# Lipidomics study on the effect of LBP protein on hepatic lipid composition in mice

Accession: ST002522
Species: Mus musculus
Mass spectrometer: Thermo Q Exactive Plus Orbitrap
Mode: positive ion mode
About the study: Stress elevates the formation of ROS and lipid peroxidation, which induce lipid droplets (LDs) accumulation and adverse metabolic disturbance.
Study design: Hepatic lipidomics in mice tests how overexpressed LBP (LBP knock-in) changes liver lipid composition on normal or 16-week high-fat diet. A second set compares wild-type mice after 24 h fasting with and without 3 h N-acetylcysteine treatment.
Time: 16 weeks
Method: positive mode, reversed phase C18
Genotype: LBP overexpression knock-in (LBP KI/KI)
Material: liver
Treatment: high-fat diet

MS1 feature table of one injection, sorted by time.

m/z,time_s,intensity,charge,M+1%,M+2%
616.3625,128,9.7e4,-,-,-
278.2490,128,9.7e4,-,-,-
383.3186,128,8.7e4,-,-,-
476.2769,129,1.0e6,1,27,-
498.2591,129,3.4e5,1,21,-
600.5234,129,1.5e5,-,-,-
433.3810,129,1.5e5,-,-,-
474.3811,129,1.3e5,-,-,-
436.2838,131,1.9e5,-,-,-
251.1653,131,1.1e5,-,-,-
272.1506,131,9.0e4,-,-,-
242.2853,132,3.4e5,-,-,-
606.3104,132,1.9e5,-,-,-
538.2478,132,1.2e5,-,-,-
298.2753,132,1.1e5,-,-,-
316.2496,132,8.9e4,-,-,-
294.2160,132,7.8e4,-,-,-
853.8094,132,7.0e4,-,-,-
490.8196,132,6.8e4,-,-,-
295.2646,132,6.6e4,-,-,-
332.1718,132,6.6e4,-,-,-
254.2491,134,1.4e5,-,-,-
570.4605,134,1.3e5,-,-,-
336.3275,134,1.1e5,-,-,-
608.3942,134,9.0e4,-,-,-
473.3732,134,8.4e4,-,-,-
658.5139,134,7.7e4,-,-,-
650.4061,134,7.4e4,-,-,-
228.1061,134,7.4e4,-,-,-
680.3137,134,6.7e4,-,-,-
634.4112,134,6.1e4,-,-,-
376.3203,135,2.2e5,1,28,-
368.3538,135,1.3e5,-,-,-
326.3067,135,1.2e5,-,-,-
565.3166,135,1.2e5,-,-,-
348.2889,135,8.8e4,-,-,-
306.1562,135,6.2e4,-,-,-
352.3225,136,3.6e5,1,22,-
646.3952,136,3.4e5,1,32,-
618.3648,136,1.5e5,1,35,-
586.2456,136,1.1e5,-,-,-
564.2640,136,1.0e5,-,-,-
661.2770,136,9.1e4,-,-,-
508.3059,136,7.7e4,-,-,-
302.2339,136,7.6e4,-,-,-
216.1607,136,7.0e4,-,-,-
246.1713,136,6.9e4,-,-,-
397.3808,136,6.9e4,-,-,-
396.3603,136,6.8e4,-,-,-
540.3688,136,6.0e4,-,-,-
623.3205,138,1.4e6,1,34,8
502.2931,138,8.8e5,-,-,-
341.3066,138,7.6e5,1,22,-
645.3025,138,5.1e5,1,32,-
548.3738,138,4.1e5,1,29,-
374.3044,138,3.2e5,1,25,-
639.2884,138,2.5e5,1,33,-
707.2730,138,1.3e5,-,-,-
713.2897,138,1.2e5,-,-,-
600.3544,138,1.1e5,-,-,-
390.2781,138,9.9e4,-,-,-
570.3562,138,8.4e4,-,-,-
518.2666,138,7.6e4,-,-,-
775.2601,138,6.3e4,-,-,-
592.2631,138,6.0e4,-,-,-
524.2752,139,2.6e5,-,-,-
654.2513,139,7.8e4,-,-,-
666.4379,140,2.8e5,1,36,-
522.2056,140,6.9e4,-,-,-
342.1410,142,1.3e6,-,-,-
380.0971,142,1.1e6,-,-,-
897.7346,142,1.3e5,1,58,-
895.7186,142,1.0e5,-,-,-
881.7617,142,7.9e4,-,-,-
873.7356,142,6.5e4,-,-,-
980.2835,142,6.1e4,-,-,-
526.3169,143,6.5e5,1,30,-
654.4380,143,8.9e4,-,-,-
532.3400,145,1.7e5,1,30,-
548.2971,145,1.1e5,-,-,-
695.3963,145,9.2e4,-,-,-
510.3585,146,1.3e6,1,28,5
482.3633,146,3.1e5,1,37,-
636.4274,146,1.3e5,1,40,-
332.9495,147,1.0e5,-,-,-
513.3219,147,8.6e4,-,-,-
660.4279,147,6.1e4,-,-,-
573.9030,149,7.2e4,-,-,-
438.3005,150,1.1e5,-,-,-
508.3794,151,2.5e5,1,34,-
468.3112,154,2.1e5,1,27,-
364.2177,154,1.0e5,-,-,-
280.2650,156,1.1e6,1,20,-
245.2277,156,8.9e4,-,-,-
409.3813,157,1.9e5,1,27,-
449.3741,157,1.6e5,1,30,-
534.4547,157,6.6e4,-,-,-
650.4434,158,1.1e6,1,33,8
672.4257,158,9.4e4,1,34,-
475.3897,165,6.6e5,1,28,-
